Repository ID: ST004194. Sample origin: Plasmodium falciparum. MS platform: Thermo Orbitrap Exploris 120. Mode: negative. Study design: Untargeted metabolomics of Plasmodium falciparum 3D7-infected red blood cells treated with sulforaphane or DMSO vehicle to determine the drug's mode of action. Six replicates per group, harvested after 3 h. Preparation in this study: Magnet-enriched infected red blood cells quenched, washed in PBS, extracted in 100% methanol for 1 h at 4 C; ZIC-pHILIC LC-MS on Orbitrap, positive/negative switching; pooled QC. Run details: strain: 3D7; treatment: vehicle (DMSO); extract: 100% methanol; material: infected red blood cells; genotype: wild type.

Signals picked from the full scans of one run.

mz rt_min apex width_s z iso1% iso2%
489.303 15.78 2.1e5 47 1 28 -
185.091 15.78 8.2e4 12 - - -
265.057 15.78 6.4e4 9 - - -
597.435 15.80 2.0e5 13 - - -
203.089 15.80 1.6e5 12 1 10 15
313.186 15.80 1.4e5 10 - - -
319.063 15.81 4.8e5 10 1 4 7
219.066 15.81 1.0e5 13 - - -
224.166 15.81 8.7e4 41 1 24 -
371.266 15.81 8.0e4 12 1 25 -
243.081 15.81 6.8e4 13 - - -
313.089 15.81 6.7e4 10 - - -
94.980 15.83 8.2e4 5 - - -
195.051 15.83 6.3e4 20 - - -
598.438 15.84 6.4e4 12 - - -
121.041 15.86 1.4e5 6 1 9 -
387.240 15.86 6.3e4 97 - - -
169.098 15.87 2.5e5 32 1 12 -
128.035 15.87 1.5e5 162 - - -
165.041 15.90 1.6e5 18 - - -
396.304 15.98 7.0e4 24 - - -
116.929 16.00 5.6e5 14 - - -
166.054 16.00 3.2e5 42 - - -
116.929 16.04 5.5e5 6 - - -
166.054 16.08 3.9e5 8 - - -
90.971 16.15 2.1e5 165 - - -
121.041 16.17 1.3e5 20 - - -
548.312 16.18 7.3e4 58 - - -
133.014 16.28 6.7e5 7 - - -
166.054 16.32 4.3e5 14 - - -
191.020 16.39 3.8e5 17 - - -
208.934 16.40 7.8e4 30 - - -
166.054 16.42 4.2e5 4 - - -
173.104 16.46 4.8e5 4 - - -
272.894 16.46 9.1e4 20 - - -
165.041 16.48 1.3e5 26 - - -
147.030 16.54 6.6e4 49 - - -
133.014 16.56 6.5e5 29 - - -
124.040 16.56 6.6e4 153 - - -
370.235 16.60 6.5e4 46 1 31 -
384.192 16.65 1.3e5 19 - - -
369.186 16.65 6.5e4 16 - - -
131.083 16.66 3.3e5 17 - - -
103.040 16.66 6.6e4 158 - - -
195.086 16.68 1.9e5 18 - - -
369.198 16.68 1.8e5 14 1 16 -
597.387 16.68 1.3e5 94 - - -
347.216 16.68 1.3e5 12 1 15 -
167.983 16.68 1.0e5 38 - - -
184.994 16.69 1.1e5 46 - - -
521.328 16.69 9.4e4 10 1 17 -
178.060 16.69 6.9e4 17 - - -
229.062 16.71 1.3e5 20 - - -
213.084 16.72 1.2e5 21 - - -
460.190 16.72 6.9e4 18 - - -
121.041 16.74 1.3e5 34 - - -
386.238 16.77 4.9e5 111 - - -
164.035 16.77 2.4e5 138 - - -
133.014 16.92 3.5e5 21 - - -
187.061 16.94 7.3e4 122 - - -
166.054 16.95 5.1e5 10 - - -
239.140 16.95 2.8e5 133 - - -
170.082 17.00 8.2e4 135 - - -
273.891 17.08 8.3e4 18 - - -
116.928 17.12 4.6e5 33 - - -
121.041 17.12 1.1e5 13 - - -
121.041 17.17 1.1e5 15 - - -
272.894 17.23 1.3e5 45 - - -
448.230 17.37 1.5e5 89 - - -
195.906 17.53 6.0e5 4 - - -
117.929 17.53 2.9e5 4 - - -
272.883 17.53 2.8e5 4 - - -
192.911 17.53 1.5e5 4 - - -
114.934 17.53 1.0e5 4 - - -
196.903 17.53 7.5e4 5 - - -
284.919 17.53 7.4e4 5 - - -
118.918 17.53 7.3e4 5 - - -
170.997 17.56 3.4e5 45 - - -
121.041 17.56 1.1e5 11 - - -
166.054 17.66 6.0e5 46 - - -
116.929 17.68 4.8e5 6 - - -
611.403 17.68 2.1e5 39 - - -
327.181 17.70 1.2e5 16 - - -
309.171 17.71 1.4e5 11 - - -
244.961 17.71 1.2e5 6 - - -
209.934 17.71 1.2e5 4 - - -
356.171 17.73 7.0e5 7 1 16 -
251.096 17.73 6.8e5 7 1 12 -
310.902 17.73 5.3e5 4 - - -
235.954 17.73 5.2e5 4 - - -
127.948 17.73 5.1e5 4 - - -
210.932 17.73 4.9e5 4 - - -
292.891 17.73 4.5e5 5 - - -
154.947 17.73 4.5e5 6 - - -
286.912 17.73 4.3e5 4 - - -
313.931 17.73 3.8e5 4 - - -
272.883 17.73 2.9e5 7 - - -
173.957 17.73 2.9e5 6 - - -
95.976 17.73 2.6e5 6 - - -
545.119 17.73 2.6e5 5 - - -
174.955 17.73 2.4e5 6 - - -
474.842 17.73 2.4e5 6 1 24 -
200.986 17.73 2.3e5 5 - - -
329.153 17.73 2.2e5 7 1 20 37
184.958 17.73 2.0e5 4 - - -
233.924 17.73 1.6e5 5 - - -
240.067 17.73 1.5e5 7 - - -
269.941 17.73 1.5e5 6 - - -
304.928 17.73 1.5e5 5 - - -
200.002 17.73 1.4e5 7 - - -
461.160 17.73 1.4e5 11 - - -
414.876 17.73 1.3e5 16 - - -
254.883 17.73 1.3e5 4 - - -
183.974 17.73 1.1e5 5 - - -
112.937 17.73 1.1e5 6 - - -
168.981 17.73 1.0e5 7 - - -
154.966 17.73 9.3e4 8 - - -
234.921 17.73 8.5e4 4 - - -
348.935 17.73 8.0e4 10 - - -
268.946 17.73 7.7e4 6 - - -
82.954 17.73 7.6e4 6 - - -
273.883 17.73 7.4e4 7 - - -
338.001 17.73 7.3e4 5 - - -
256.061 17.73 7.2e4 6 - - -
342.135 17.73 7.1e4 15 - - -
366.047 17.73 6.8e4 4 - - -
350.860 17.73 6.7e4 6 - - -
396.865 17.74 1.3e5 15 - - -
279.065 17.74 6.6e4 4 - - -
406.902 17.74 6.4e4 8 - - -
236.105 17.76 6.4e5 13 1 14 -
139.007 17.76 2.8e5 11 - - -
587.359 17.76 1.9e5 8 1 41 -
357.061 17.76 1.4e5 11 - - -
136.991 17.76 8.4e4 9 - - -
293.187 17.76 7.5e4 7 - - -
285.134 17.79 1.7e5 15 - - -
123.902 17.80 7.2e5 5 - - -
357.141 17.80 6.4e5 12 - - -
252.924 17.80 2.9e5 9 - - -
234.914 17.80 2.6e5 10 - - -
174.947 17.80 2.2e5 12 - - -
312.891 17.80 1.7e5 10 - - -
330.902 17.80 1.4e5 9 - - -
295.183 17.80 1.4e5 11 - - -
93.001 17.80 9.7e4 86 - - -
387.168 17.80 8.7e4 11 - - -
519.344 17.80 8.5e4 7 - - -
745.513 17.82 3.4e5 10 1 43 -
191.020 17.82 2.4e5 12 - - -
585.383 17.82 1.8e5 7 1 36 -
533.310 17.82 1.7e5 6 2 45 -
220.147 17.82 1.4e5 15 - - -
238.892 17.82 1.1e5 7 - - -
420.226 17.82 1.1e5 8 - - -
98.949 17.82 1.0e5 13 - - -
599.399 17.82 1.0e5 6 - - -
132.868 17.82 9.7e4 12 - - -
202.984 17.82 9.7e4 11 - - -
242.176 17.82 9.4e4 15 - - -
646.395 17.82 8.7e4 6 - - -
391.153 17.82 8.1e4 5 - - -
134.865 17.82 8.1e4 8 - - -
453.146 17.82 7.8e4 10 - - -
377.142 17.82 7.3e4 16 - - -
205.832 17.82 6.9e4 9 - - -
548.312 17.83 4.8e5 7 - - -
111.000 17.83 2.9e5 31 - - -
571.367 17.83 2.5e5 8 1 37 -
90.010 17.83 1.7e5 10 - - -
308.057 17.83 1.7e5 15 - - -
206.155 17.83 1.3e5 16 - - -
547.317 17.83 1.1e5 16 - - -
589.328 17.83 9.9e4 14 - - -
328.155 17.83 7.8e4 16 - - -
517.319 17.83 7.5e4 7 - - -
221.155 17.85 6.4e5 30 - - -
178.067 17.85 5.4e5 9 2 14 -
261.137 17.85 3.9e5 10 1 14 37
479.181 17.85 3.3e5 11 1 23 -
193.080 17.85 1.3e5 9 - - -
655.321 17.85 1.1e5 10 - - -
358.144 17.85 1.1e5 9 - - -
186.073 17.85 8.7e4 5 - - -
524.327 17.85 8.6e4 8 2 80 -
688.433 17.85 6.6e4 7 - - -
399.188 17.86 4.5e5 14 1 19 -
171.139 17.86 3.5e5 22 - - -
623.333 17.86 3.0e5 6 1 28 -
703.432 17.86 2.6e5 7 1 54 -
207.139 17.86 1.5e5 25 - - -
837.510 17.86 1.2e5 5 - - -
330.050 17.86 1.1e5 9 - - -
531.335 17.86 1.1e5 11 - - -
335.902 17.86 1.1e5 12 - - -
543.143 17.86 9.1e4 12 - - -
299.863 17.86 8.2e4 7 - - -
538.343 17.86 8.0e4 7 - - -
823.493 17.86 7.9e4 7 - - -
257.176 17.86 7.4e4 8 - - -
227.165 17.86 6.6e4 11 - - -
465.165 17.88 5.2e5 12 1 27 13
336.898 17.88 3.5e5 13 - - -
550.309 17.88 1.9e5 26 - - -
715.471 17.88 1.2e5 16 - - -
838.560 17.88 1.1e5 15 - - -
258.921 17.88 1.1e5 11 - - -
439.140 17.88 1.0e5 13 - - -
861.550 17.88 9.0e4 13 - - -
646.896 17.88 8.9e4 7 - - -
563.312 17.88 8.5e4 8 - - -
490.874 17.88 8.2e4 11 - - -
159.066 17.88 7.1e4 178 - - -
254.913 17.88 6.9e4 7 - - -
863.566 17.89 3.8e5 14 1 47 17
786.530 17.89 3.4e5 14 - - -
810.529 17.89 3.2e5 24 1 55 -
627.283 17.89 2.0e5 8 - - -
198.954 17.89 1.2e5 20 - - -
534.257 17.89 8.6e4 12 - - -
85.029 17.89 8.1e4 143 - - -
241.181 17.89 7.8e4 9 - - -
470.009 17.89 6.8e4 11 - - -
580.284 17.91 4.0e5 9 1 27 -
276.197 17.91 1.6e5 32 - - -
224.166 17.91 1.5e5 20 - - -
244.985 17.91 1.3e5 13 - - -
529.127 17.91 1.3e5 12 - - -
341.281 17.91 1.2e5 14 - - -
661.422 17.91 1.0e5 9 1 56 98
718.530 17.91 9.7e4 5 - - -
699.476 17.91 9.4e4 18 - - -
579.289 17.91 8.4e4 6 - - -
549.306 17.92 7.2e5 14 - - -
96.970 17.92 4.7e5 20 - - -
495.323 17.92 4.0e5 17 - - -
591.343 17.92 3.2e5 15 1 33 -
391.296 17.92 2.0e5 13 1 36 -
185.155 17.92 1.6e5 12 - - -
167.058 17.92 1.2e5 15 - - -
812.544 17.92 1.1e5 18 - - -
230.986 17.92 1.0e5 8 - - -
701.513 17.92 9.6e4 8 - - -
96.009 17.92 7.8e4 16 - - -
278.140 17.92 7.7e4 8 - - -
143.071 17.92 6.7e4 203 - - -
277.145 17.94 2.5e5 16 - - -
176.936 17.94 1.8e5 20 - - -
535.291 17.94 1.2e5 12 - - -
337.898 17.94 1.0e5 11 - - -
834.529 17.94 7.6e4 9 - - -
598.415 17.94 6.8e4 8 - - -
76.970 17.95 6.1e5 14 - - -
95.980 17.95 3.6e5 14 - - -
531.255 17.95 3.1e5 13 1 26 100
96.977 17.95 2.7e5 12 - - -
276.932 17.95 1.9e5 11 - - -
82.279 17.95 1.3e5 6 - - -
225.168 17.95 1.3e5 6 - - -
853.452 17.95 8.6e4 8 - - -
285.182 17.95 8.2e4 5 - - -
794.555 17.95 8.1e4 5 - - -
96.985 17.95 7.0e4 7 - - -
223.134 17.95 6.9e4 8 - - -
290.176 17.95 6.7e4 11 - - -
293.206 17.97 1.2e5 8 - - -
673.482 17.97 8.2e4 11 - - -
200.088 17.97 7.7e4 10 - - -
157.051 17.97 7.6e4 17 - - -
93.035 17.97 7.0e4 23 - - -
462.246 17.98 3.9e5 12 - - -
597.301 17.98 2.6e5 10 - - -
122.025 17.98 6.9e4 21 - - -
288.157 18.00 3.5e5 13 - - -
496.326 18.00 2.0e5 12 - - -
227.166 18.00 1.1e5 12 - - -
169.850 18.00 8.2e4 8 - - -
357.280 18.00 6.3e4 7 - - -
121.041 18.02 1.5e5 30 - - -
714.508 18.02 1.3e5 16 - - -
159.085 18.03 1.7e5 22 - - -
107.934 18.03 1.2e5 9 - - -
444.199 18.03 1.1e5 5 - - -
407.265 18.03 8.5e4 16 - - -
369.251 18.03 8.4e4 6 - - -
298.190 18.03 7.6e4 10 - - -
277.173 18.05 2.6e5 17 - - -
82.279 18.05 2.3e5 6 - - -
771.534 18.05 9.6e4 9 - - -
113.024 18.05 8.2e4 45 - - -
215.838 18.06 1.8e5 11 - - -
168.050 18.06 1.2e5 18 - - -
473.311 18.06 1.0e5 17 - - -
775.474 18.08 5.0e5 28 1 57 -
230.155 18.08 4.4e5 12 - - -
168.030 18.08 3.1e5 14 - - -
292.192 18.08 3.0e5 21 - - -
762.514 18.08 1.5e5 27 - - -
619.394 18.08 1.5e5 32 - - -
405.264 18.08 1.5e5 5 - - -
375.161 18.08 1.1e5 15 - - -
207.150 18.08 1.0e5 17 - - -
849.606 18.08 9.7e4 12 - - -
78.959 18.08 9.1e4 20 - - -
738.514 18.09 4.6e5 13 - - -
367.224 18.09 4.1e5 27 - - -
570.383 18.09 3.6e5 16 1 39 -
291.188 18.09 2.4e5 15 - - -
705.474 18.09 1.8e5 17 - - -
354.204 18.09 1.6e5 16 - - -
403.249 18.09 1.2e5 16 - - -
835.534 18.09 9.9e4 18 - - -
93.020 18.09 8.9e4 19 - - -
381.203 18.11 6.3e5 22 - - -
269.212 18.11 5.9e5 13 - - -
451.307 18.11 3.6e5 7 - - -
227.208 18.11 2.7e5 7 - - -
233.155 18.11 2.7e5 17 - - -
279.188 18.11 2.6e5 10 - - -
267.109 18.11 2.5e5 27 - - -
421.226 18.11 2.4e5 29 - - -
325.184 18.11 2.3e5 17 - - -
787.532 18.11 2.2e5 22 - - -
206.163 18.11 2.1e5 16 - - -
692.461 18.11 1.8e5 21 - - -
285.244 18.11 1.8e5 12 - - -
584.399 18.11 1.7e5 28 - - -
227.168 18.11 1.5e5 21 - - -
81.281 18.11 1.5e5 15 - - -
313.238 18.11 1.4e5 16 - - -
417.264 18.11 1.4e5 8 - - -
673.482 18.11 1.3e5 10 - - -
749.490 18.11 1.1e5 23 - - -
190.135 18.11 1.1e5 13 - - -
138.020 18.12 5.0e5 13 - - -
227.194 18.12 3.3e5 7 - - -
361.260 18.12 2.3e5 26 - - -
373.275 18.12 2.1e5 22 - - -
766.540 18.12 1.7e5 28 - - -
251.148 18.12 1.5e5 14 - - -
845.562 18.12 1.5e5 19 - - -
353.200 18.14 7.1e5 16 - - -
269.249 18.14 4.8e5 17 1 23 -
79.957 18.14 4.5e5 14 - - -
761.511 18.14 4.2e5 24 - - -
965.666 18.14 4.2e5 19 1 60 -
135.945 18.14 3.8e5 18 - - -
299.259 18.14 3.4e5 17 - - -
454.338 18.14 3.0e5 16 - - -
321.210 18.14 2.7e5 6 - - -
307.195 18.14 2.7e5 14 - - -
196.984 18.14 2.5e5 16 - - -
583.407 18.14 2.4e5 14 - - -
695.508 18.14 2.3e5 18 - - -
319.195 18.14 2.2e5 12 - - -
243.197 18.14 2.1e5 5 - - -
625.418 18.14 2.0e5 16 - - -
248.080 18.14 2.0e5 7 - - -
502.288 18.14 1.7e5 16 - - -
369.250 18.14 1.5e5 12 - - -
235.170 18.14 1.5e5 22 - - -
283.228 18.14 1.5e5 9 - - -
239.067 18.14 1.5e5 21 - - -
714.478 18.14 1.3e5 23 - - -
209.155 18.14 1.2e5 17 - - -
267.233 18.14 8.3e4 16 - - -
746.537 18.15 6.3e5 22 1 30 -
718.488 18.15 5.9e5 24 1 26 -
82.727 18.15 5.5e5 23 - - -
213.186 18.15 5.1e5 13 - - -
691.458 18.15 4.5e5 15 - - -
569.391 18.15 3.9e5 12 - - -
482.329 18.15 2.7e5 15 2 54 -
397.226 18.15 2.7e5 9 - - -
329.288 18.15 2.6e5 15 - - -
236.129 18.15 2.3e5 24 - - -
805.537 18.15 2.3e5 23 - - -
246.150 18.15 2.3e5 25 - - -
388.286 18.15 2.1e5 22 - - -
633.176 18.15 2.0e5 16 - - -
299.202 18.15 1.9e5 17 - - -
275.169 18.15 1.8e5 8 - - -
106.189 18.15 1.6e5 13 - - -
773.573 18.15 1.4e5 20 - - -
367.216 18.15 1.4e5 18 - - -
315.254 18.15 1.4e5 10 - - -
82.279 18.17 4.2e5 16 - - -
339.185 18.17 4.0e5 14 - - -
496.307 18.17 3.6e5 15 - - -
125.899 18.17 3.4e5 5 - - -
219.175 18.17 3.2e5 9 - - -
165.041 18.17 2.6e5 65 - - -
292.199 18.17 1.9e5 7 - - -
481.332 18.17 1.5e5 11 - - -
253.145 18.17 1.4e5 28 - - -
715.509 18.17 1.1e5 16 - - -
75.501 18.17 9.4e4 16 - - -
107.746 18.17 9.1e4 16 - - -
250.145 18.18 7.0e5 14 - - -
241.217 18.18 6.9e5 20 - - -
